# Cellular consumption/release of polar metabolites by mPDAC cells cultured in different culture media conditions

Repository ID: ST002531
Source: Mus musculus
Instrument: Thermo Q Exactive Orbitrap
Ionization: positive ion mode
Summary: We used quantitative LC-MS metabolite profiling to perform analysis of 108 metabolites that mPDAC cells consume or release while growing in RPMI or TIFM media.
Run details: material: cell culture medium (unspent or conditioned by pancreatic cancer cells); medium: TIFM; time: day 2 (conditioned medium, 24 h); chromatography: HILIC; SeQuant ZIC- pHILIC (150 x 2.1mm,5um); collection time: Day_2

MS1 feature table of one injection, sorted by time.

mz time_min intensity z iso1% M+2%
172.097 2.73 1.8e5 - - -
148.061 2.73 1.1e5 - - -
400.888 2.73 1.0e5 - - -
133.076 2.73 8.8e4 - - -
147.081 2.73 7.4e4 - - -
176.092 2.73 5.1e4 - - -
134.072 2.73 4.8e4 - - -
107.081 2.73 4.2e4 - - -
227.140 2.75 9.3e4 - - -
142.123 2.75 4.4e4 - - -
131.118 2.77 5.4e5 1 8 -
147.113 2.77 6.5e4 - - -
106.077 2.77 5.0e4 - - -
89.079 2.77 4.6e4 - - -
140.119 2.77 4.6e4 - - -
224.129 2.77 4.3e4 - - -
162.059 2.77 4.2e4 - - -
142.117 2.77 4.0e4 - - -
100.112 2.79 1.1e5 - - -
252.145 2.79 8.1e4 - - -
128.071 2.79 6.0e4 - - -
221.101 2.79 5.5e4 - - -
152.071 2.79 4.9e4 - - -
215.103 2.79 4.7e4 - - -
151.097 2.81 9.7e5 1 8 -
314.181 2.81 5.4e4 - - -
104.067 2.81 5.1e4 - - -
168.124 2.83 9.6e5 1 7 -
180.125 2.83 1.2e5 - - -
184.109 2.83 5.3e4 - - -
309.152 2.83 5.1e4 - - -
424.008 2.83 5.1e4 - - -
413.267 2.83 4.6e4 - - -
307.128 2.83 4.0e4 - - -
310.132 2.85 1.3e5 1 28 -
148.097 2.85 1.2e5 - - -
150.113 2.85 8.6e4 - - -
112.087 2.85 6.0e4 - - -
143.082 2.87 8.5e5 1 8 -
308.131 2.87 5.9e5 - - -
141.079 2.87 4.2e5 - - -
213.074 2.87 7.4e4 - - -
169.098 2.87 3.9e4 - - -
311.130 2.89 3.2e5 - - -
413.108 2.89 1.0e5 - - -
214.254 2.89 7.5e4 - - -
298.098 2.89 5.6e4 - - -
334.339 2.89 5.0e4 - - -
148.118 2.91 1.0e5 - - -
187.061 2.91 4.4e4 - - -
165.106 2.91 4.3e4 - - -
309.116 2.93 5.0e4 - - -
156.077 2.95 1.1e5 - - -
322.911 2.95 7.7e4 - - -
136.043 2.95 7.3e4 - - -
208.155 2.97 1.2e5 - - -
220.150 2.97 4.6e4 - - -
176.038 2.99 1.0e5 - - -
278.249 2.99 4.0e4 - - -
451.289 2.99 3.9e4 - - -
281.150 3.01 6.2e4 - - -
149.102 3.05 1.9e5 - - -
175.109 3.05 1.1e5 - - -
212.106 3.05 5.1e4 - - -
196.071 3.07 1.2e5 - - -
143.155 3.07 9.3e4 - - -
294.207 3.07 5.2e4 - - -
192.139 3.07 3.9e4 - - -
815.730 3.09 4.1e4 - - -
438.436 3.11 1.5e5 - - -
766.530 3.11 4.4e4 - - -
387.181 3.11 4.2e4 - - -
663.455 3.11 3.9e4 - - -
472.442 3.13 8.4e4 - - -
306.301 3.13 4.2e4 - - -
423.994 3.15 6.5e4 - - -
536.214 3.15 4.8e4 - - -
458.236 3.15 4.5e4 - - -
547.405 3.15 4.1e4 - - -
123.051 3.17 1.3e5 - - -
208.134 3.19 4.4e4 - - -
336.327 3.21 1.1e5 - - -
129.072 3.21 6.6e4 - - -
117.447 3.23 4.3e4 - - -
366.374 3.23 4.2e4 - - -
181.140 3.23 4.0e4 - - -
520.510 3.25 1.8e5 - - -
512.417 3.25 5.3e4 - - -
272.259 3.25 4.3e4 - - -
648.463 3.27 6.2e4 - - -
171.138 3.27 5.8e4 - - -
310.311 3.29 1.3e5 1 26 -
380.338 3.29 4.9e4 - - -
354.286 3.29 4.7e4 - - -
705.583 3.29 4.0e4 - - -
701.631 3.31 1.3e5 - - -
140.069 3.31 6.3e4 - - -
388.255 3.31 4.6e4 - - -
336.181 3.31 4.0e4 - - -
638.028 3.33 4.4e4 - - -
